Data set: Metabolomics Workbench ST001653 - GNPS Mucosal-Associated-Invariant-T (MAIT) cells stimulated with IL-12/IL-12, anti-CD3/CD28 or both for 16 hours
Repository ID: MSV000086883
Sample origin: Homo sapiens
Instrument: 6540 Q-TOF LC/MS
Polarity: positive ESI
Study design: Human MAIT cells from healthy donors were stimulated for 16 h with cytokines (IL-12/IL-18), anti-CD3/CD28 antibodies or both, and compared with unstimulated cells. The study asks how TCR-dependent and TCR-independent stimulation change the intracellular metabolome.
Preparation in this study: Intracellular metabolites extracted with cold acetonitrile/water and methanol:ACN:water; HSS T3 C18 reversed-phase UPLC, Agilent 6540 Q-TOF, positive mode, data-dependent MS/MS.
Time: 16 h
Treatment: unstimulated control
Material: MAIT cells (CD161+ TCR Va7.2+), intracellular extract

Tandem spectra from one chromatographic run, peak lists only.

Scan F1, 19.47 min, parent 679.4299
MZ	73.0279	87.0430	89.0597	200.1053	233.1147	266.1645	353.2105	679.4233
Abundance	8	7	13	7	5	5	6	1000

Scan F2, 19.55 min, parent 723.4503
MZ	89.0604	723.4495
Abundance	6	1000

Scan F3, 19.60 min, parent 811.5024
MZ	133.1651	158.9660	184.0687	346.1314	374.8748	396.9130	473.0170	605.5386	627.5271	658.3708	676.7772	692.2872	717.6414	742.3184	751.4368	765.4524	766.9640	779.6083	794.4880	811.5017
Abundance	11	7	10	10	11	13	12	6	7	10	9	8	8	8	6	5	8	5	6	1000

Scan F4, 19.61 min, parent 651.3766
MZ	101.0578	111.0435	117.0880	133.0823	135.0791	185.1152	257.1705	312.8863	322.2692	373.2247	381.2527	445.2730	447.2506	458.7793	460.0427	469.2701	528.3737	616.8842	617.8223	618.5886	622.3362	623.8755	628.3815	636.3760	636.8287	651.3838
Abundance	27	30	25	34	57	27	57	40	79	35	42	27	40	33	51	42	47	32	24	80	49	24	111	37	34	1000

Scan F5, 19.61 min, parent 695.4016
MZ	89.0593	90.9755	101.0605	352.9009	395.8286	395.8496	443.8606	448.2605	453.2120	459.2195	474.2963	491.1249	497.2232	502.8543	558.8321	580.1937	609.2156	619.4216	623.3546	651.3536	666.9017	682.0509	683.0824	695.4034
Abundance	51	46	41	15	20	12	16	49	23	16	14	11	35	52	12	11	23	19	12	16	17	34	11	1000

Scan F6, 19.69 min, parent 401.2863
MZ	64.9763	71.0855	80.9471	89.0584	89.1114	91.0559	157.0996	217.0812	219.0990	254.2467	261.0404	283.2576	284.2659	312.3064	314.2977	326.0522	340.3549	342.8393	345.2454	371.6994	401.2868
Abundance	46	108	47	153	19	18	35	75	91	50	73	15	37	13	52	34	23	11	37	21	1000

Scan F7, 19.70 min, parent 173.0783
MZ	63.9018	80.0499	84.0044	147.1764	160.0961	160.1412
Abundance	35	408	49	59	1000	77

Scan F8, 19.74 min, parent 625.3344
MZ	90.0632	101.0584	125.0201	135.0780	145.0823	155.1389	173.0779	180.1062	197.0782	200.9479	203.1575	216.9222	224.1045	226.9528	233.1386	256.1235	272.1149	284.2626	285.1636	301.1612	312.2983	364.0353	400.8185	420.2283	423.8727	424.8883	512.3018	569.2684	570.2747	571.3196	591.3390	592.8593	593.3682	601.8492	605.2775	625.3342
Abundance	17	19	13	13	15	13	12	24	27	14	21	22	18	41	17	16	14	12	14	12	16	12	15	16	15	13	16	58	30	18	12	25	20	12	26	1000

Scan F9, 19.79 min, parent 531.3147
MZ	87.0432	89.0599	117.0902	133.0861	134.0867	158.0893	183.0251	193.1309	194.2271	195.1084	197.0810	239.0964	257.1321	261.1010	267.1694	291.1525	359.2103	413.2473	479.9415	483.2866	499.7923	502.2993	505.3116	505.6177	511.2980	513.2930	531.3143
Abundance	146	78	133	43	47	47	42	65	54	69	59	44	42	46	52	57	57	58	65	58	55	43	68	94	54	49	1000

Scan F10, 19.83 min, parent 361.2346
MZ	85.0640	90.9775	95.0839	126.0512	139.0499	143.9735	146.9115	154.9713	154.9876	158.9624	184.8851	208.1335	211.2045	215.9277	224.1167	228.1113	239.2707	249.1078	304.2362	312.8159	329.2358	345.8358	361.2353
Abundance	59	329	48	20	59	11	38	27	10	93	35	20	28	19	30	35	10	26	22	15	11	31	1000

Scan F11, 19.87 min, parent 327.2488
MZ	60.0793	69.0727	83.0104	83.0947	101.0582	151.0682	188.2276	199.1863	200.1992	209.1467	221.1111	226.2161	230.2439	247.2415	247.2634	251.0860	312.3245	312.6641	325.0562	325.1442	327.2501
Abundance	147	78	160	18	55	30	89	170	63	37	45	36	22	29	9	57	22	79	23	48	1000

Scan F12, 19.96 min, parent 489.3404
MZ	67.0147	80.9465	81.0312	82.9428	87.0790	88.9976	89.0578	122.0684	133.0857	136.0786	177.1088	216.9206	226.9493	233.0702	234.1944	360.2063	424.2712	442.2861	449.3017	469.2663	472.3284	489.3391
Abundance	34	15	20	13	15	24	13	20	16	24	16	13	37	13	13	20	14	13	12	14	13	1000

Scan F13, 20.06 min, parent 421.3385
MZ	89.0580	90.9744	108.0390	109.0976	111.0431	126.0526	127.0557	128.0568	133.0828	151.1119	184.8884	220.9314	221.0532	226.9500	238.1031	263.1638	269.0545	318.2762	319.2835	363.3354	364.3345	365.2681	388.7422	389.2570	390.2670	421.3361
Abundance	243	114	69	86	218	1000	82	213	266	73	69	96	89	183	209	85	89	521	300	684	361	115	182	448	167	705

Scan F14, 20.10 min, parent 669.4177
MZ	71.0860	85.0999	87.0422	89.0595	90.0630	101.0581	131.1065	133.0844	134.0892	140.0790	143.1077	147.0989	194.1182	205.1050	205.7685	211.0903	222.1232	227.1974	249.1668	462.2181	527.8079	565.9481	577.8259	578.2822	583.3440	600.6085	616.5286	624.0458	627.0436	636.3653	636.8704	637.3935	654.3411	669.4177
Abundance	6	9	6	15	8	7	7	8	7	8	7	10	8	7	12	6	6	9	6	8	8	9	7	10	6	10	7	7	8	19	20	11	7	1000

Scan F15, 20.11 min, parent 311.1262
MZ	60.0810	142.9379	143.1755	144.9349	151.0080	282.0467	311.1267
Abundance	194	1000	37	251	61	97	251

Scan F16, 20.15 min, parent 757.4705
MZ	89.0602	96.0540	103.0776	146.0923	184.0686	193.1184	226.9499	238.1284	301.1423	372.2060	374.1861	391.2088	393.2159	421.2546	444.8691	481.3258	555.2369	579.1681	599.2539	614.3333	614.8743	618.0502	642.3846	660.7246	662.3878	680.3903	685.4136	685.6552	723.9322	724.4265	724.9182	735.4380	735.9109	740.4614	757.4701
Abundance	44	7	10	24	13	8	10	8	8	10	12	7	9	13	8	11	10	11	8	10	21	9	9	17	21	9	9	19	12	52	23	27	8	10	1000

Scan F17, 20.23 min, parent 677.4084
MZ	83.0855	89.0589	101.0972	133.0855	145.1193	147.1017	163.1195	173.0982	177.1098	180.1055	184.8889	191.1254	194.1217	227.1994	241.1371	278.8912	309.2000	355.2025	370.0958	441.7412	541.0023	643.8835	651.3829	662.7015	677.4073
Abundance	6	13	11	15	6	8	6	6	7	17	6	5	7	18	5	5	5	5	7	6	7	6	6	9	1000

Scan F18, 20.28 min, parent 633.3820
MZ	81.0285	87.0431	87.0808	89.0593	115.0772	133.0854	203.1597	227.1998	239.1330	388.2215	407.1872	539.3197	600.8784	602.7404	607.9995	614.0547	633.3815
Abundance	5	9	6	20	6	7	6	8	6	7	11	8	6	9	8	5	1000

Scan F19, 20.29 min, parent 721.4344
MZ	69.0682	89.0598	99.0420	133.0844	151.0822	162.1167	205.1675	235.1311	244.8136	281.1631	312.1865	415.2248	433.2316	449.8867	493.3047	509.0640	520.7831	589.3530	607.0709	687.4227	687.9193	688.3807	688.4125	694.9214	701.0954	721.4337
Abundance	8	13	8	12	9	7	8	9	8	10	10	10	9	11	10	7	10	7	6	14	12	10	12	9	13	1000

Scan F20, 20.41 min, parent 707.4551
MZ	707.4547
Abundance	1000

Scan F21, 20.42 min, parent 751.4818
MZ	751.4818
Abundance	1000

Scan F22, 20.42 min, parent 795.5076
MZ	795.5069
Abundance	1000

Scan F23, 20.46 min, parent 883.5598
MZ	191.1270	226.9470	390.2114	479.2039	680.7928	683.1305	747.1437	747.3703	751.4660	757.3320	779.1600	807.8875	816.0586	830.0057	846.4163	849.0641	872.7264	878.6860	883.5583
Abundance	7	13	12	5	6	6	5	9	7	7	7	14	10	6	15	11	7	7	1000

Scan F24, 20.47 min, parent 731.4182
MZ	101.0585	503.2435	663.4278	664.4312	665.4329	696.4175	710.4229
Abundance	36	49	1000	369	117	39	33

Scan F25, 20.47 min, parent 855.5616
MZ	130.1580	200.9516	287.1960	412.8429	440.8372	459.8289	491.2551	504.8391	528.1433	584.8381	587.0280	646.1291	651.0172	651.0527	652.7949	653.1415	663.4238	664.8029	685.4128	702.9404	720.8179	743.7180	759.7833	768.4551	796.5135	797.4861	842.5036	855.5551
Abundance	40	17	29	12	27	14	14	8	10	12	21	13	14	11	14	13	11	8	11	17	11	13	26	10	16	12	8	1000

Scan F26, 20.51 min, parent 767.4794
MZ	89.0586	101.0934	103.0743	129.0893	147.0637	176.9216	216.1134	362.9235	431.2176	437.1988	564.7930	627.5302	629.5463	631.7043	699.3840	702.4417	707.4556	708.4526	710.4658	732.4670	739.4580	744.4473	745.1212	745.4576	749.7925
Abundance	869	606	585	372	586	642	1000	551	396	467	464	941	655	448	637	612	548	662	371	794	512	889	352	346	353

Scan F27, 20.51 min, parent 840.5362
MZ	73.0281	101.0576	101.0968	226.9487	266.8825	460.2606	476.2322	487.3277	551.4966	571.4657	591.2126	618.7959	655.5623	690.2393	707.4551	757.7819	777.0018	780.3124	807.4080	809.4727	817.8330	818.5056	840.5357
Abundance	17	14	9	10	11	8	8	6	6	6	7	6	8	6	13	8	10	6	15	9	5	9	1000

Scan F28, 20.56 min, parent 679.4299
MZ	68.9921	87.0447	87.0787	91.0641	131.1049	133.0854	175.0984	203.1616	231.1347	238.1321	246.1354	255.0839	273.1675	284.2667	317.1930	363.2396	408.9300	512.3086	567.3479	606.3848	628.0351	648.3600	651.3630	653.6239	656.4041	656.7314	657.0742
Abundance	357	436	430	317	526	837	279	675	367	253	277	372	455	556	321	335	322	386	266	259	356	271	629	313	1000	850	670

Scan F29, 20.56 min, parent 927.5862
MZ	307.2108	339.1536	438.8453	490.8577	516.0848	556.9429	669.1680	695.4960	715.5214	726.7697	768.9698	772.8683	775.4739	789.5087	800.5161	859.5835	860.3945	861.1309	871.1889	871.5298	880.9514	893.0674	906.5426	927.5865
Abundance	39	12	12	21	12	32	12	23	16	22	17	17	22	25	14	21	24	17	11	16	18	30	23	1000

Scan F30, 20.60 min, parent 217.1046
MZ	71.0868	80.9463	95.0847	156.0738
Abundance	34	1000	310	414

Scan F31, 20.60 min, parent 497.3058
MZ	73.0645	80.9453	85.1023	89.0598	90.9765	117.0918	179.1176	226.9525	275.1450	304.8171	315.1854	345.1850	379.2180	426.2183	458.8762	465.2595	468.7908	473.8604	479.4789	497.3029
Abundance	39	30	45	105	50	27	56	127	50	27	29	29	28	39	42	50	28	55	45	1000

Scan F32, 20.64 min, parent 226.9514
MZ	60.0425	70.0722	77.0359	83.0483	90.9760	91.1255	109.1022	161.1068	171.1913	217.8794
Abundance	45	80	281	102	1000	61	66	124	44	41

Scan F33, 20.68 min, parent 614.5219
MZ	67.0138	69.0696	73.0284	89.0590	115.0754	133.0857	145.1211	147.1026	226.9499	227.1990	392.2315	447.2555	549.9973	586.6011	592.3566	592.6412	592.6866	593.0299	593.3511	597.3578	597.6082	600.5916	606.7590	614.5220
Abundance	8	14	8	24	8	8	9	7	8	7	7	9	9	10	9	8	13	22	9	21	13	9	7	1000

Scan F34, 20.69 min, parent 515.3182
MZ	60.0525	73.0642	80.9474	81.0304	89.0598	101.0940	131.0689	145.1211	206.1267	244.1643	350.1929	410.2363	469.2642	487.3329	491.0435	502.2910	515.3174
Abundance	55	113	54	101	416	75	57	80	57	108	56	77	81	82	61	62	1000

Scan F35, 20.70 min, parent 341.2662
MZ	80.9474	82.9437	82.9679	98.9730	98.9976	178.8837	178.9228	240.2377	241.7472	243.0929	283.1287	311.1374	311.6609	331.8738	341.2654
Abundance	60	136	12	69	7	76	6	7	21	109	15	29	5	38	1000

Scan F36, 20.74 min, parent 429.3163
MZ	80.0254	80.9461	85.0989	90.9761	144.9184	146.0280	149.1328	158.9641	226.9505	227.1997	232.0743	241.1165	262.2000	297.1793	301.1381	311.2920	318.0626	318.9245	326.3322	357.1909	429.3189
Abundance	33	17	24	79	23	12	30	122	102	12	25	12	12	14	10	11	13	27	40	16	1000

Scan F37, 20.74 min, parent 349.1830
MZ	71.0829	122.8452	318.1486	318.1991	347.2630	349.1838
Abundance	92	8	79	12	8	1000

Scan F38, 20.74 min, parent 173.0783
MZ	66.9719	92.9034	97.9653	126.9654	132.0791	146.0829	146.1397
Abundance	72	567	403	486	604	1000	30

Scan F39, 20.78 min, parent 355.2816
MZ	69.0688	69.0836	82.9426	82.9789	82.9933	90.9768	91.0031	92.9784	103.9881	161.1067	161.1687	165.8124	220.9320	220.9818	221.0129	265.1672	277.0965	283.2809	287.3594	322.6643	323.2035	323.2708	339.2253	339.3029	355.2817
Abundance	144	26	213	8	9	237	10	56	43	138	8	70	204	18	10	13	39	34	74	8	110	10	139	8	1000

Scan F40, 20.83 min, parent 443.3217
MZ	81.0693	90.9756	96.9209	115.0731	145.1208	217.0821	227.0834	258.8171	306.8362	309.8944	312.8091	354.2063	389.2078	399.2644	403.1600	411.2841	423.2427	427.2982
Abundance	723	947	249	334	958	667	384	1000	266	299	612	347	499	331	604	262	297	486
